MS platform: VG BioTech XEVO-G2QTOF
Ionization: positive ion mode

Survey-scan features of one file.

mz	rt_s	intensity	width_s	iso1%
241.155	216	1.6e2	2	-
225.147	216	1.4e2	2	-
199.984	216	1.1e2	6	-
265.105	216	2.0e2	1	-
241.162	216	1.6e2	2	-
563.685	216	1.2e2	2	-
207.141	216	1.1e2	7	-
171.994	217	2.5e2	4	-
169.085	217	1.2e2	2	-
171.990	217	2.1e2	5	-
665.245	217	1.6e2	3	-
202.951	217	1.4e2	3	-
190.957	217	1.2e2	1	-
148.055	217	1.2e2	2	-
571.693	217	2.1e2	2	-
112.016	217	1.8e2	3	-
534.672	217	1.6e2	3	-
113.961	217	1.0e2	2	-
154.991	218	1.9e2	1	-
182.983	218	1.8e2	9	-
542.674	218	1.4e2	3	-
128.955	218	1.4e2	1	-
130.049	218	1.2e2	3	-
205.082	218	1.0e2	2	-
355.109	218	2.2e2	3	-
183.098	218	1.2e2	3	-
128.951	219	2.8e2	9	-
534.685	219	1.9e2	3	101
225.154	219	1.5e2	2	-
94.044	219	1.2e2	2	-
434.201	219	1.8e2	3	-
129.019	219	1.3e2	2	-
485.589	219	1.0e2	3	-
493.581	219	2.0e2	5	-
935.272	219	1.7e2	3	-
443.302	219	1.5e2	2	-
293.102	219	1.4e2	2	-
147.043	219	1.2e2	2	-
444.596	219	1.1e2	3	-
935.241	220	2.8e2	8	28
455.132	220	1.7e2	2	-
355.090	220	1.4e2	2	-
444.100	220	1.1e2	3	-
935.226	220	2.6e2	3	30
233.095	220	1.7e2	2	-
636.244	220	1.6e2	1	-
494.577	220	1.6e2	3	-
449.100	220	1.3e2	3	-
112.018	220	1.1e2	4	-
563.179	221	1.4e2	5	-
477.604	221	1.3e2	4	-
154.990	221	1.1e2	2	-
182.987	221	2.1e2	1	-
110.096	221	1.7e2	1	-
293.108	221	1.4e2	2	-
407.072	221	2.5e2	3	-
163.033	221	1.9e2	2	-
370.131	221	1.4e2	1	-
534.668	221	1.3e2	4	-
202.947	221	1.2e2	7	-
219.150	222	2.6e2	4	-
153.125	222	1.2e2	2	-
625.172	222	1.1e2	2	-
207.134	222	2.2e2	3	-
199.989	222	1.4e2	6	-
128.105	222	2.1e2	4	-
144.085	222	1.9e2	5	-
182.982	222	1.4e2	6	-
355.100	224	2.8e2	6	-
920.253	224	2.0e2	3	-
935.277	224	1.1e2	8	-
169.120	224	1.1e2	5	-
432.255	224	1.0e2	5	-
518.628	224	1.7e2	4	-
506.101	225	1.6e2	3	-
526.611	225	1.5e2	4	-
189.128	225	1.3e2	3	-
465.095	226	1.5e2	2	-
506.089	226	1.4e2	6	-
407.148	226	1.2e2	1	-
412.219	226	3.3e2	4	-
202.955	226	1.5e2	6	-
183.100	227	1.1e2	5	-
156.965	227	1.3e2	10	-
154.989	227	1.2e2	4	-
365.131	227	1.1e2	4	-
433.146	228	2.2e2	5	-
142.122	228	1.2e2	10	-
933.288	228	2.1e2	3	-
571.180	228	1.3e2	4	-
288.013	228	1.0e2	4	-
517.130	229	2.2e2	5	-
153.127	229	1.4e2	7	-
207.142	229	1.7e2	3	-
189.126	229	1.6e2	3	-
563.179	229	1.1e2	4	-
226.177	229	1.0e2	3	-
283.060	230	1.8e2	3	-
158.002	230	1.4e2	2	-
184.986	230	1.1e2	3	-
